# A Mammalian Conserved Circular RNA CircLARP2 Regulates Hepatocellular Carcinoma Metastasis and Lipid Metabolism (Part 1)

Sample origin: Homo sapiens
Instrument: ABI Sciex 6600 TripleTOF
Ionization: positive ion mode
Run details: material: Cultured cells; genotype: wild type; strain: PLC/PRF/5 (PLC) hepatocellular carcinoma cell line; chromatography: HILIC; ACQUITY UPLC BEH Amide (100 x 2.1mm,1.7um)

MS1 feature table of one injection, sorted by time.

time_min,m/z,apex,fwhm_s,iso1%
9.89,1554.1477,4.0e6,10,78
9.89,1477.1339,3.7e6,18,-
9.90,1432.1100,1.1e7,5,65
9.90,736.5260,5.3e6,10,49
9.90,738.5385,5.0e6,6,-
9.91,651.5329,8.6e6,6,41
9.91,849.6150,1.9e6,6,-
9.93,1534.1358,6.0e6,12,-
9.93,641.5483,5.3e6,5,46
9.93,704.5569,4.4e6,6,58
9.94,1482.1232,1.3e7,5,79
9.94,762.5374,4.1e6,6,-
9.94,1507.0918,3.9e6,8,-
9.94,1527.1491,3.6e6,12,-
9.94,1553.1566,3.4e6,15,-
9.94,1451.1219,1.6e6,5,-
9.95,1438.1176,1.1e7,6,87
9.95,1458.1200,5.2e6,6,97
9.95,1408.1040,4.8e6,7,85
9.95,1514.0601,4.8e6,6,-
9.97,1464.0416,7.5e6,6,-
9.98,364.2601,1.8e7,7,20
9.98,508.2815,1.3e7,9,38
9.98,770.5083,8.6e6,9,47
9.98,1557.1646,7.1e6,10,95
9.98,1508.1324,6.9e6,16,97
9.98,266.2836,6.3e6,9,-
9.98,279.2314,1.8e6,4,-
10.00,354.2787,3.6e6,7,-
10.00,251.2000,2.2e6,27,-
10.01,1541.1079,7.7e6,6,61
10.01,1535.1272,4.1e6,8,-
10.01,1603.1814,2.8e6,5,-
10.02,1518.1478,1.7e7,8,103
10.02,1520.1002,1.5e7,6,99
10.02,1564.1662,7.9e6,9,121
10.03,1522.0539,1.3e7,5,113
10.03,386.2763,6.8e6,9,-
10.03,1490.0605,4.5e6,5,138
10.03,1467.0918,3.5e6,9,-
10.05,637.5174,6.0e6,6,-
10.05,1546.1262,5.5e6,8,-
10.05,617.5489,4.2e6,5,-
10.05,1517.0759,3.8e6,7,-
10.05,1567.1263,3.0e6,5,-
10.05,292.2992,2.5e6,4,-
10.05,706.5913,2.2e6,8,-
10.06,506.4924,1.5e7,5,41
10.06,814.5600,7.7e6,11,51
10.06,698.5107,6.0e6,5,62
10.06,804.5509,5.9e6,5,48
10.06,390.2759,5.9e6,8,-
10.06,591.5333,4.5e6,9,45
10.06,524.5030,4.3e6,6,-
10.06,728.5206,3.4e6,5,-
10.07,806.5643,7.8e6,5,-
10.07,1556.1610,7.4e6,11,-
10.07,1548.0794,4.6e6,5,130
10.07,488.4817,2.6e6,5,-
10.07,795.5675,2.5e6,5,-
10.07,250.2524,2.1e6,6,-
10.07,383.3299,1.7e6,9,-
10.08,1544.1634,1.2e7,6,118
10.08,1488.1451,1.2e7,16,98
10.08,1465.1372,8.9e6,13,34
10.08,1547.1166,7.2e6,6,-
10.08,1582.1755,4.5e6,7,76
10.08,796.5240,3.8e6,8,-
10.10,1434.1231,9.2e6,8,99
10.10,540.5340,4.3e6,6,-
10.10,702.5869,3.4e6,6,-
10.10,764.5181,2.1e6,14,-
10.11,1436.1374,1.9e7,6,78
10.11,338.3409,1.7e6,18,-
10.11,833.5853,1.3e6,5,-
10.12,740.5542,1.0e7,12,-
10.12,549.4863,1.6e6,15,-
10.12,877.5484,1.5e6,5,-
10.14,736.5256,3.7e6,10,47
10.14,738.5393,2.5e6,10,60
10.14,805.6375,2.0e6,6,-
10.14,1561.1631,2.0e6,9,-
10.14,861.6667,1.9e6,6,-
10.14,339.2886,1.9e6,9,-
10.15,1486.1556,1.9e7,8,82
10.15,1460.1399,1.4e7,7,83
10.15,1514.1640,1.2e7,9,64
10.15,1536.1724,1.0e7,8,83
10.15,1510.1565,8.3e6,10,113
10.15,1541.1724,8.1e6,9,39
10.15,848.6144,5.2e6,16,-
10.15,1485.1382,5.1e6,9,-
10.15,1422.1234,3.3e6,8,61
10.15,1535.1474,2.3e6,9,-
10.15,1458.1181,2.2e6,8,120
10.15,548.5386,2.0e6,6,-
10.16,1562.1870,6.9e6,8,-
10.16,536.5021,3.7e6,6,-
10.16,1053.7099,3.5e6,6,-
10.16,644.5677,1.7e6,6,-
10.16,678.5050,1.7e6,4,-
10.16,1586.1799,1.4e6,7,-
10.16,1450.1178,1.3e6,10,-
10.18,625.5174,2.1e7,9,47
10.18,341.3044,5.0e6,8,-
10.18,836.5425,1.5e6,6,-
10.18,753.5532,1.5e6,6,-
10.18,728.5583,1.4e6,6,-
10.19,807.6048,8.9e6,7,-
10.19,609.5222,7.7e6,7,41
10.19,1546.1539,2.2e6,5,-
10.19,932.6204,2.2e6,8,-
10.21,1512.1708,2.0e7,8,79
10.21,655.5643,1.3e7,7,38
10.21,1538.1856,1.2e7,6,70
10.21,1052.7064,7.7e6,6,-
10.21,1563.1888,6.6e6,8,-
10.21,934.6350,6.6e6,7,63
10.21,911.5602,5.7e6,6,53
10.21,648.4949,5.7e6,6,-
10.21,1588.2007,5.5e6,6,91
10.21,1567.1846,5.1e6,8,67
10.21,817.5907,4.9e6,8,-
10.21,1498.1452,2.1e6,5,-
10.21,1034.6965,1.9e6,6,-
10.21,1543.1730,1.7e6,8,-
10.21,1472.1385,1.5e6,5,123
10.22,830.6033,7.8e6,7,-
10.22,756.5833,3.8e6,7,46
10.22,764.6128,3.5e6,8,48
10.22,765.5569,1.8e6,16,-
10.24,777.5618,4.3e6,5,-
10.26,754.5725,1.7e7,7,56
10.26,1552.1662,9.1e6,5,71
10.26,1578.1817,5.6e6,7,109
10.26,831.6066,4.6e6,7,-
10.26,1628.1956,3.4e6,4,93
10.26,1602.1812,2.8e6,9,97
10.26,1607.1834,2.7e6,5,-
10.26,1452.1342,2.3e6,4,-
10.26,1519.1276,2.2e6,8,-
10.26,1577.1634,1.9e6,7,-
10.26,339.2888,1.3e6,10,-
10.27,720.6060,2.8e6,8,-
10.27,818.5668,2.7e6,4,56
10.27,696.5746,2.4e6,5,50
10.27,849.6169,1.7e6,4,-
10.28,856.5819,5.0e6,5,60
10.28,807.5693,2.6e6,11,-
10.29,705.5240,1.8e7,7,-
10.29,617.5487,1.5e7,7,49
10.29,547.3990,2.8e6,7,43
10.29,651.5326,2.3e6,17,-
10.29,894.6037,2.2e6,4,-
10.29,652.5362,1.8e6,12,-
10.29,1668.1881,1.7e6,4,124
10.30,563.5024,1.9e7,7,41
10.30,1618.1768,3.3e6,4,82
10.30,738.5418,1.8e6,10,-
10.31,1398.0303,1.2e7,4,89
10.31,1508.1032,7.6e6,4,82
10.31,1558.1164,7.2e6,5,98
10.31,1442.0922,5.3e6,4,105
10.31,1580.1860,3.1e6,18,-
10.31,1492.0905,2.6e6,8,103
10.31,1466.0617,2.5e6,6,106
10.31,1584.1311,2.3e6,4,124
10.31,696.4919,2.2e6,6,-
10.31,1645.1954,2.0e6,4,-
10.31,1522.1245,1.8e6,5,-
10.33,731.5756,1.7e7,6,20
10.33,533.4919,1.1e7,7,38
10.33,484.2812,1.0e7,9,39
10.33,792.5513,9.8e6,14,55
10.33,746.5117,9.5e6,7,50
10.33,266.2836,7.0e6,7,27
10.33,1428.0404,5.9e6,5,88
10.33,1425.0476,5.9e6,6,-
10.33,311.2572,4.5e6,10,-
10.33,1534.1150,3.6e6,5,114
10.33,1470.1148,3.4e6,4,-
10.33,434.2657,2.4e6,7,-
10.33,330.2783,2.2e6,12,-
10.33,1494.1157,2.1e6,5,-
10.33,1594.1794,2.0e6,12,-
10.34,361.2728,1.9e7,7,26
10.34,768.5516,1.8e7,11,51
10.34,627.5329,7.5e6,9,44
10.34,813.6094,6.4e6,8,-
10.34,438.2969,3.3e6,7,-
10.34,840.5741,2.4e6,10,-
10.34,565.5084,1.8e6,6,-
10.35,1454.0535,3.7e6,4,74
10.35,1497.1084,2.9e6,5,-
10.35,279.2676,2.1e6,9,-
10.36,1474.0604,2.0e7,6,97
10.36,754.5360,1.8e7,8,49
10.36,740.5460,1.0e7,6,50
10.36,723.5177,8.0e6,6,-
10.36,1424.0448,5.4e6,6,-
